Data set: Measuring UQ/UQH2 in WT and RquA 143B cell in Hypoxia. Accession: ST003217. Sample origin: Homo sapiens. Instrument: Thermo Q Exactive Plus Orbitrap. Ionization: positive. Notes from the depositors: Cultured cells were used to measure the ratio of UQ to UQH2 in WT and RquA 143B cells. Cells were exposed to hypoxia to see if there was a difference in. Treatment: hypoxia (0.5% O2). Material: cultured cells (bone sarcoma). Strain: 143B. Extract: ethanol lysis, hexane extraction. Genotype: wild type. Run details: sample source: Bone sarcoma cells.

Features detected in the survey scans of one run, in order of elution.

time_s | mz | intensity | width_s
199 | 839.650 | 7.1e4 | 3
199 | 680.482 | 3.8e4 | 5
199 | 760.357 | 9.9e4 | 3
199 | 706.333 | 5.0e4 | 3
200 | 846.639 | 3.7e4 | 1
200 | 802.649 | 1.1e5 | 6
200 | 886.524 | 5.5e4 | 17
200 | 786.901 | 5.5e4 | 3
200 | 866.662 | 4.9e4 | 3
200 | 761.301 | 5.4e4 | 4
200 | 679.541 | 4.6e4 | 18
200 | 851.674 | 3.7e4 | 10
200 | 803.638 | 5.1e4 | 8
200 | 630.620 | 5.1e4 | 1
200 | 865.589 | 4.4e4 | 3
200 | 863.652 | 4.3e4 | 2
201 | 793.061 | 5.3e4 | 1
201 | 781.052 | 3.7e4 | 11
201 | 818.594 | 7.4e4 | 21
201 | 827.690 | 5.2e4 | 18
201 | 850.665 | 4.5e4 | 1
201 | 860.512 | 4.3e4 | 1
201 | 664.453 | 9.3e4 | 2
201 | 647.457 | 7.4e4 | 1
201 | 835.643 | 8.0e4 | 1
201 | 766.047 | 3.7e4 | 6
201 | 802.653 | 1.0e5 | 2
201 | 876.555 | 5.3e4 | 11
201 | 846.527 | 3.7e4 | 1
202 | 793.078 | 4.3e4 | 2
202 | 761.301 | 5.2e4 | 4
202 | 888.547 | 4.3e4 | 2
202 | 731.580 | 9.3e4 | 28
202 | 908.621 | 4.3e4 | 16
202 | 724.520 | 3.7e4 | 3
202 | 863.640 | 4.1e4 | 1
202 | 826.639 | 4.8e4 | 2
202 | 906.594 | 3.8e4 | 1
202 | 802.646 | 1.1e5 | 1
203 | 828.551 | 4.3e4 | 3
203 | 860.493 | 6.1e4 | 7
203 | 854.562 | 5.6e4 | 16
203 | 818.716 | 4.9e4 | 17
203 | 777.560 | 8.4e4 | 1
203 | 760.356 | 7.7e4 | 4
203 | 887.566 | 6.0e4 | 1
203 | 780.049 | 5.5e4 | 1
203 | 849.656 | 4.0e4 | 3
203 | 863.654 | 4.5e4 | 1
203 | 769.056 | 4.3e4 | 2
203 | 765.547 | 4.5e4 | 1
204 | 786.899 | 6.1e4 | 3
204 | 889.556 | 4.0e4 | 3
204 | 630.631 | 1.0e5 | 7
204 | 882.606 | 6.7e4 | 25
204 | 870.550 | 5.2e4 | 20
204 | 775.024 | 3.6e4 | 2
204 | 604.535 | 3.7e4 | 5
204 | 888.546 | 4.1e4 | 2
204 | 760.810 | 7.6e4 | 2
205 | 863.648 | 5.0e4 | 1
205 | 826.644 | 4.5e4 | 1
205 | 724.527 | 3.7e4 | 4
205 | 889.544 | 3.6e4 | 1
205 | 793.065 | 3.6e4 | 2
205 | 706.333 | 3.9e4 | 2
205 | 904.585 | 5.5e4 | 20
205 | 807.084 | 3.6e4 | 1
205 | 648.462 | 4.2e4 | 2
206 | 664.446 | 9.6e4 | 2
206 | 732.774 | 4.3e4 | 16
206 | 860.508 | 5.4e4 | 2
206 | 680.481 | 4.4e4 | 2
206 | 906.594 | 3.7e4 | 4
206 | 884.613 | 3.6e4 | 6
206 | 828.543 | 4.6e4 | 2
206 | 828.676 | 4.0e4 | 3
206 | 633.639 | 8.6e4 | 3
206 | 601.522 | 6.0e4 | 1
207 | 866.668 | 3.6e4 | 2
207 | 864.652 | 6.0e4 | 1
207 | 850.533 | 3.8e4 | 5
208 | 866.660 | 3.9e4 | 1
208 | 819.603 | 4.7e4 | 8
208 | 844.534 | 6.3e4 | 8
208 | 761.365 | 5.5e4 | 1
208 | 863.658 | 3.7e4 | 3
208 | 706.335 | 5.1e4 | 1
208 | 827.696 | 4.9e4 | 2
208 | 826.651 | 4.4e4 | 2
208 | 664.542 | 3.7e4 | 6
208 | 777.560 | 8.9e4 | 4
208 | 835.649 | 8.7e4 | 12
208 | 802.652 | 1.2e5 | 5
208 | 839.649 | 7.5e4 | 17
208 | 887.557 | 6.2e4 | 3
208 | 761.874 | 4.5e4 | 2
208 | 883.609 | 3.8e4 | 4
209 | 884.606 | 4.7e4 | 3
209 | 734.299 | 3.6e4 | 2
